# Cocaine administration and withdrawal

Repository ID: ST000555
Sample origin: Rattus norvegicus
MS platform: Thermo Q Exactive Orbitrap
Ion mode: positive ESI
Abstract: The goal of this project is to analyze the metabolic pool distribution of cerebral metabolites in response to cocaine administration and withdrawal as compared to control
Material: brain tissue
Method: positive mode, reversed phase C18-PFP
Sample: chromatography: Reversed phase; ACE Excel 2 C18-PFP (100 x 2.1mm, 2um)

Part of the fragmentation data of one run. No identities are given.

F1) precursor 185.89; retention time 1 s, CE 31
95.15,11.57
104.10,11.09
110.12,34.33
120.12,11.91
123.22,13.70
139.18,17.59
142.92,16.74
149.13,7.65
151.17,9.14
157.14,13.26
167.08,80.76
168.19,26.95
169.08,53.91
170.01,100.00

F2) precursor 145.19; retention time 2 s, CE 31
85.14,86.23
86.14,5.38
98.25,3.40
99.19,17.90
102.00,4.27
103.13,4.92
127.03,100.00

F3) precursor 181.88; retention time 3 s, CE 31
123.15,2.25
133.16,48.93
134.14,100.00
135.17,37.16
136.26,6.11
149.02,2.11
153.18,3.81
154.19,7.62
162.22,3.90
163.28,16.36
164.02,23.13
165.13,2.75

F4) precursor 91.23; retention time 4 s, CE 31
73.08,100.00
90.98,2.56

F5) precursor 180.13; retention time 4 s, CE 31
105.16,3.74
123.12,4.00
132.16,4.32
133.14,55.71
134.14,61.13
135.13,21.17
137.05,3.12
138.17,3.53
144.92,3.72
151.09,13.53
152.12,14.76
161.05,12.74
162.01,40.99
163.04,100.00

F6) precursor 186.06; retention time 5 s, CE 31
77.17,4.61
95.13,9.47
104.10,12.35
110.18,27.78
120.05,12.44
123.23,17.05
139.25,11.25
142.97,17.83
151.12,10.62
157.15,13.89
167.09,55.13
168.27,31.76
169.03,77.59
170.00,100.00

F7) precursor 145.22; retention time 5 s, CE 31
85.12,80.71
86.19,5.30
98.16,3.15
99.10,21.97
101.99,3.91
103.13,5.02
126.23,4.66
127.09,100.00

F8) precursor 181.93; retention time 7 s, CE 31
105.16,3.22
123.10,2.17
133.18,47.56
134.12,100.00
135.10,41.60
136.13,5.62
140.14,2.04
153.02,2.18
154.20,6.19
162.03,3.43
163.09,12.71
163.97,22.41
165.02,3.16

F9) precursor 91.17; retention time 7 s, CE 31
72.31,7.97
73.09,100.00
74.91,2.31

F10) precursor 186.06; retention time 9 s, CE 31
77.18,6.88
95.13,9.98
104.08,9.80
110.15,20.62
120.01,12.82
123.10,13.90
139.11,10.25
142.92,19.04
151.16,7.55
157.06,8.70
167.08,41.31
168.23,24.27
169.03,58.59
170.02,100.00

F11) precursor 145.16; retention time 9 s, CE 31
85.12,96.24
86.19,5.97
98.12,3.54
99.11,18.23
102.04,4.63
103.08,5.79
126.99,100.00

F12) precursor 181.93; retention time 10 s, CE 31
105.17,2.19
123.11,2.35
133.09,45.65
134.12,100.00
135.12,42.90
136.07,5.92
140.10,2.17
153.13,3.38
154.18,6.53
160.99,2.98
161.97,3.72
163.24,16.92
164.04,19.70
165.10,3.68

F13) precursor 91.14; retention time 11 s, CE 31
73.15,100.00

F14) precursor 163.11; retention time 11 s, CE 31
89.05,27.83
101.12,5.83
107.06,100.00
117.07,14.33
118.02,5.28
119.07,5.64
121.14,5.63
132.01,18.73
133.97,11.07
135.08,6.22
144.17,5.38
145.09,21.17
145.94,22.52
147.13,5.25

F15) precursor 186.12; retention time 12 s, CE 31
77.15,6.88
95.13,10.06
104.18,9.24
110.09,21.56
120.09,11.74
123.17,14.50
139.12,9.28
142.91,20.15
151.04,12.10
157.06,9.05
167.04,38.06
168.25,27.27
169.06,77.20
170.10,100.00

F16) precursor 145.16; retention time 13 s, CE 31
85.13,96.97
86.13,6.71
98.18,3.50
99.12,18.18
102.00,4.61
103.11,6.17
127.01,100.00

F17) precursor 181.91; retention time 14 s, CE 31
105.06,2.98
123.20,2.11
133.14,52.98
134.15,100.00
135.12,47.56
136.08,6.57
153.08,3.22
154.20,5.90
162.02,3.51
163.25,16.99
164.05,23.34
165.06,5.79

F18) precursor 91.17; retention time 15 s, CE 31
63.10,2.77
73.13,100.00

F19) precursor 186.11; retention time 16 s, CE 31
77.09,5.25
95.11,8.54
104.10,8.17
110.19,20.14
120.02,13.37
123.13,15.73
139.12,9.45
143.09,15.60
151.19,8.36
157.07,8.28
167.07,41.41
168.24,25.10
169.02,61.47
170.00,100.00

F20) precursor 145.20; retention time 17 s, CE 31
85.12,90.09
86.15,5.33
98.26,3.44
99.14,18.76
102.03,4.00
103.19,6.01
127.01,100.00

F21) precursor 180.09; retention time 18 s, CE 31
105.07,5.78
123.10,3.82
132.04,6.36
133.13,56.20
134.12,67.97
135.21,19.34
137.13,5.01
146.97,3.74
150.99,14.97
152.08,20.52
153.16,3.59
161.15,21.45
162.08,49.85
163.10,100.00

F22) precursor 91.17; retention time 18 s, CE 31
73.17,100.00
74.31,2.65

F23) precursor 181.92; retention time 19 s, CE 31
105.12,2.45
123.11,2.15
133.16,48.83
134.15,100.00
135.11,42.85
136.13,6.15
139.13,2.33
148.90,2.11
154.08,5.12
162.09,2.92
163.21,14.58
163.99,24.54
165.03,2.22

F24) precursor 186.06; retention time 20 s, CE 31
77.07,5.80
95.08,9.48
104.16,12.94
110.07,20.17
120.04,13.18
123.17,13.48
139.12,8.69
142.93,17.27
151.19,8.46
157.11,9.70
167.07,42.80
168.27,22.62
169.08,63.18
170.09,100.00

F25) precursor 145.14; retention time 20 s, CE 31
85.13,100.00
86.20,6.77
98.11,3.51
99.09,18.30
101.99,4.73
103.10,6.80
125.98,4.46
127.05,99.80

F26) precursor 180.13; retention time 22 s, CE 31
105.15,4.93
121.12,3.04
123.19,4.61
132.22,6.46
133.14,57.62
134.12,84.28
135.17,19.15
138.18,4.30
145.08,4.90
151.03,15.20
152.18,17.26
161.15,17.64
162.11,41.72
163.13,100.00

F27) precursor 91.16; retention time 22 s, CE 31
73.09,100.00

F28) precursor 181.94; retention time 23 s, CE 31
105.15,4.28
123.08,2.46
133.15,51.51
134.13,100.00
135.10,44.04
136.15,7.00
138.18,2.55
139.10,2.34
153.15,3.54
154.17,4.08
162.04,5.22
163.08,12.20
163.97,21.37
164.99,4.12

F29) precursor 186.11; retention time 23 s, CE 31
77.15,6.74
95.15,12.04
104.14,10.61
110.13,24.58
120.08,14.15
123.17,17.86
139.18,10.92
142.91,21.01
151.14,9.18
157.08,8.50
167.11,50.68
168.28,28.91
169.04,69.53
170.01,100.00

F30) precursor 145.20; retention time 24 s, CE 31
85.14,100.00
86.18,6.53
98.11,2.20
99.09,15.82
102.01,2.67
103.19,5.31
127.03,96.97

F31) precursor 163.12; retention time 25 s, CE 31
89.08,28.61
105.04,6.21
107.04,100.00
117.08,17.16
117.99,10.46
119.03,6.42
131.10,7.34
131.96,43.87
133.99,24.01
135.09,5.30
144.21,5.25
145.08,22.74
146.06,11.57
147.20,5.02

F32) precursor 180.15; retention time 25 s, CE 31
105.18,4.31
121.14,3.05
132.07,4.86
133.11,66.75
134.13,82.62
135.08,25.22
138.25,3.14
145.09,3.58
151.06,10.45
152.08,16.28
153.19,3.85
161.26,14.27
162.15,33.52
163.06,100.00

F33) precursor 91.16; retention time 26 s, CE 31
72.53,6.81
73.19,100.00

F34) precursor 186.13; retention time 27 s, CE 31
77.15,6.69
95.00,10.00
104.08,9.49
110.13,23.96
120.00,11.18
123.20,15.89
139.16,7.56
142.95,17.70
151.05,9.76
157.10,9.78
167.13,44.17
168.29,23.14
169.06,81.88
170.02,100.00

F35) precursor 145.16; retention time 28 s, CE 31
85.14,100.00
86.16,6.57
98.22,3.64
99.10,15.01
101.99,2.70
103.11,5.10
126.26,5.74
127.07,90.92

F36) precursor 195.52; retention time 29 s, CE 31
89.09,8.50
133.18,8.06
149.13,13.04
150.02,7.62
151.01,17.38
152.02,7.97
153.10,8.91
154.14,13.23
162.95,39.11
163.95,100.00
167.08,17.24
177.07,80.52
178.06,30.64
179.14,9.92

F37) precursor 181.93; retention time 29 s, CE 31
105.12,2.94
133.10,46.36
134.14,100.00
135.13,46.68
136.09,6.23
138.19,2.46
149.08,4.58
153.04,3.23
154.18,5.99
161.98,4.72
163.09,13.56
164.08,16.30
164.96,3.88

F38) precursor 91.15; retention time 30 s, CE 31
72.16,3.61
73.17,100.00

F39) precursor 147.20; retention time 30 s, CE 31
58.20,3.55
72.16,51.56
73.17,2.69
75.16,25.54
112.22,12.73
129.14,100.00
130.27,10.52

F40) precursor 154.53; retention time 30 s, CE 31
93.19,30.74
95.16,20.36
108.08,18.65
109.14,64.75
110.18,21.25
112.07,9.40
113.16,14.61
121.14,17.38
122.16,92.58
123.10,16.61
126.14,16.27
127.11,14.38
136.03,96.09
137.12,100.00

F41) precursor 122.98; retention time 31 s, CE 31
57.13,20.52
67.19,17.08
79.10,20.74
81.18,100.00
93.02,3.62
94.10,14.44
95.18,50.49
96.07,4.99
103.05,2.86
103.92,3.53
105.02,17.02
106.14,4.55
114.76,3.41
123.12,8.44

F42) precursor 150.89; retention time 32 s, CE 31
93.13,4.81
107.10,57.67
109.15,14.77
118.04,4.05
122.25,3.33
123.19,15.70
126.98,5.06
132.01,27.93
133.00,100.00

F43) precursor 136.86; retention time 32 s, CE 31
81.26,8.98
91.13,35.40
92.96,42.04
95.11,23.73
100.12,5.26
103.05,7.70
104.09,16.10
107.03,10.29
108.03,25.93
109.13,25.98
116.22,6.00
117.98,100.00
119.06,52.59
128.12,13.93

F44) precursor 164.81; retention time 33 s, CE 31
117.99,27.51
119.04,9.41
121.08,13.62
123.15,8.18
131.98,100.00
133.12,27.91
134.05,51.90
135.43,7.65
136.15,11.62
137.14,9.42
145.93,62.45
146.96,77.49
149.88,7.03
164.95,13.90

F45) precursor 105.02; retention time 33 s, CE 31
87.10,100.00

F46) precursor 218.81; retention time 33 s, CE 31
200.88,100.00
218.77,5.80

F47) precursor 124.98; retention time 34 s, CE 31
81.10,3.82
82.20,3.12
84.08,7.53
85.07,9.69
96.39,3.02
97.15,14.00
98.19,7.17
101.79,3.07
103.25,5.75
106.18,4.86
107.15,3.26
115.13,100.00
115.73,22.01
125.36,4.00

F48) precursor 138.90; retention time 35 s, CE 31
69.10,2.09
81.18,4.37
83.15,9.11
93.10,9.58
94.99,15.92
95.97,2.22
97.16,5.67
109.09,5.61
110.14,4.65
111.16,11.50
121.06,100.00
122.07,3.29
130.06,4.48
139.15,2.93

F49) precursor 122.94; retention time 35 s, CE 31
57.22,28.66
67.21,12.40
78.05,6.29
79.07,28.17
81.08,100.00
94.15,8.49
95.14,15.43
104.07,12.76
105.14,10.91
108.81,6.94
112.07,2.04
123.05,14.33

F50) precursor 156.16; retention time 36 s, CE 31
110.10,100.00
111.06,2.79

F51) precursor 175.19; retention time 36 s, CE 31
60.12,51.37
70.18,5.41
72.23,2.28
112.12,4.66
114.20,4.27
115.09,2.37
116.14,56.74
130.13,40.72
140.14,2.15
157.12,81.25
158.12,100.00
159.20,3.70

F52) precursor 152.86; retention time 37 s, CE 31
83.17,2.22
85.00,3.46
93.31,2.05
95.07,3.53
97.16,2.02
108.05,3.59
110.77,5.57
121.11,100.00
124.14,3.84
124.92,2.15
135.25,3.04
136.07,4.34

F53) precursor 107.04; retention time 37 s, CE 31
59.85,47.49
74.33,27.17
75.03,30.66
79.26,61.52
88.11,26.44
89.29,100.00
106.90,87.30

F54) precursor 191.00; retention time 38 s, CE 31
123.08,100.00

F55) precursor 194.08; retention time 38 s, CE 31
124.93,100.00
125.93,2.15
148.05,2.37
176.12,7.45

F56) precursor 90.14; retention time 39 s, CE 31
72.08,100.00

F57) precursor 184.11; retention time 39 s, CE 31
60.15,13.60
71.11,2.12
86.14,100.00
87.15,4.97
125.01,28.52
166.05,4.60

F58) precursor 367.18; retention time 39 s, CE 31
104.19,91.89
184.12,100.00
198.15,29.00

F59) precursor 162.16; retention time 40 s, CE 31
60.15,91.75
61.15,3.18
85.07,5.55
102.11,28.66
103.08,100.00
104.17,4.44

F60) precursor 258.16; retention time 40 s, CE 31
104.13,100.00

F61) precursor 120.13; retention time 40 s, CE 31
74.11,92.33
102.06,100.00

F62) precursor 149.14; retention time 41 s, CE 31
102.11,18.74
103.22,2.29
130.08,100.00
131.06,18.29

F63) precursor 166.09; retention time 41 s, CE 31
56.22,6.17
74.08,34.47
75.08,100.00
102.19,3.82
119.98,2.71
131.15,6.52
147.94,6.92
149.04,76.03

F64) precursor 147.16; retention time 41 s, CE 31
102.14,12.49
130.12,100.00

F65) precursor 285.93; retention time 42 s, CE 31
268.02,100.00

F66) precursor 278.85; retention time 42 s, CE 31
204.98,2.09
225.04,4.61
226.08,3.12
243.08,31.57
244.11,3.56
260.36,9.41
261.06,100.00

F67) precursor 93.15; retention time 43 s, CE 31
57.15,6.94
75.19,100.00

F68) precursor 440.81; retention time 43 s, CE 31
162.92,2.11
225.06,2.41
260.96,62.30
278.85,55.27
324.33,2.72
324.99,23.30
342.13,2.04
342.83,7.76
386.85,2.69
422.83,100.00

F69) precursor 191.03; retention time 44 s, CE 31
57.17,2.47
75.15,7.08
93.14,100.00
99.00,10.36

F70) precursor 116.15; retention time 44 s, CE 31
70.09,100.00
71.18,2.02

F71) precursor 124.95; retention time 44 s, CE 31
57.25,7.29
67.22,9.44
69.13,7.68
79.19,8.18
81.09,27.34
82.21,54.20
83.19,10.52
84.22,17.13
95.47,7.10
96.19,21.62
97.07,80.81
107.02,100.00
108.15,10.62
125.17,7.66

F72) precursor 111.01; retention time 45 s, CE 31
69.10,100.00
82.30,77.69
83.13,79.69
84.34,18.81
93.22,21.86
111.17,91.94

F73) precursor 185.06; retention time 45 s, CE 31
60.18,2.45
75.14,4.46
86.13,14.06
93.08,100.00
110.15,8.37
125.16,4.09
139.15,5.94
157.09,3.50
166.00,2.15
167.13,14.33

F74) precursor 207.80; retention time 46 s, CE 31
105.03,17.27
109.13,32.32
131.12,16.78
133.09,39.65
134.22,26.44
151.22,28.61
161.08,19.56
162.11,22.80
163.09,23.36
164.15,23.03
171.18,16.05
179.05,25.83
189.13,100.00
190.13,88.28

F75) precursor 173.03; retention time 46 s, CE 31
99.13,100.00
155.02,2.37

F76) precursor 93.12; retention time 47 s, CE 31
57.16,7.24
75.18,100.00

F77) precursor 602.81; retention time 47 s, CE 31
260.97,17.36
278.93,9.01
284.06,3.96
324.40,13.06
325.08,57.67
342.38,9.41
422.29,7.34
422.93,18.73
440.93,15.19
485.96,20.84
486.77,100.00
504.09,20.25
504.75,24.90
584.89,32.23

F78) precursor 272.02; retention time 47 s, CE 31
93.08,6.57
254.92,100.00

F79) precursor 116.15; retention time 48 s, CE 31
70.11,100.00

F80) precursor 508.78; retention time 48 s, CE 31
171.20,9.58
254.97,100.00
276.32,2.89
294.22,8.67
306.41,3.31
324.94,15.93
389.23,15.25
410.78,5.75
416.56,17.38
417.42,7.59
445.20,2.94
449.22,2.58

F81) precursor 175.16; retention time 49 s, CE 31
70.13,2.89
112.07,100.00
115.25,2.18
116.12,2.01
129.02,76.12
157.06,26.44
158.15,2.60

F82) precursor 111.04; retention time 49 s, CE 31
55.26,14.28
57.08,2.98
67.13,30.69
68.17,30.52
69.16,64.21
70.16,3.52
82.24,26.78
83.16,100.00
84.15,13.89
90.97,4.18
93.12,87.06
95.17,7.82
101.20,9.61
111.09,18.16

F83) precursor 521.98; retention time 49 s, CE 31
324.93,65.82
342.86,4.50
485.84,15.66
486.64,100.00
504.71,9.35

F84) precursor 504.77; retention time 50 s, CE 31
179.16,3.33
237.33,23.56
281.32,2.65
283.30,21.51
316.53,5.22
324.85,100.00
357.31,7.52
372.92,6.54
377.22,15.38
384.45,4.93
418.19,3.51
455.11,30.27
486.23,27.66
486.94,24.21

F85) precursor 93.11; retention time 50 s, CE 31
57.13,6.44
75.22,100.00

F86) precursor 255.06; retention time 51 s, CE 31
123.15,100.00

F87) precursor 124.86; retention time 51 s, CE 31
57.18,8.07
68.00,20.19
69.11,5.50
79.12,12.30
81.16,16.70
82.17,23.58
91.95,5.61
94.48,4.67
96.05,23.06
97.08,59.52
106.12,15.52
107.11,100.00
108.19,7.03
125.11,12.71

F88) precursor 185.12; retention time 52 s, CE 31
60.17,11.05
84.17,12.00
86.11,100.00
93.05,63.67
94.18,25.22
110.13,50.68
125.13,29.93
138.09,11.73
139.07,37.21
156.05,16.78
157.16,25.73
166.07,24.22
167.07,91.16
168.03,24.00

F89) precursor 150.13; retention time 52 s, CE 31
79.01,5.92
90.28,6.56
94.08,8.54
103.22,32.06
104.21,21.07
107.07,14.81
121.15,12.54
122.11,13.21
123.20,33.74
130.22,5.92
131.10,52.39
132.05,100.00
133.06,57.86
150.07,91.50

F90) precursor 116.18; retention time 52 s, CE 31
70.11,100.00
83.98,2.47
97.04,2.10

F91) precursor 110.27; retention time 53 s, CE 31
67.10,7.95
68.07,3.03
81.18,2.31
82.15,11.44
83.25,5.87
92.51,9.16
93.16,100.00
110.17,3.32
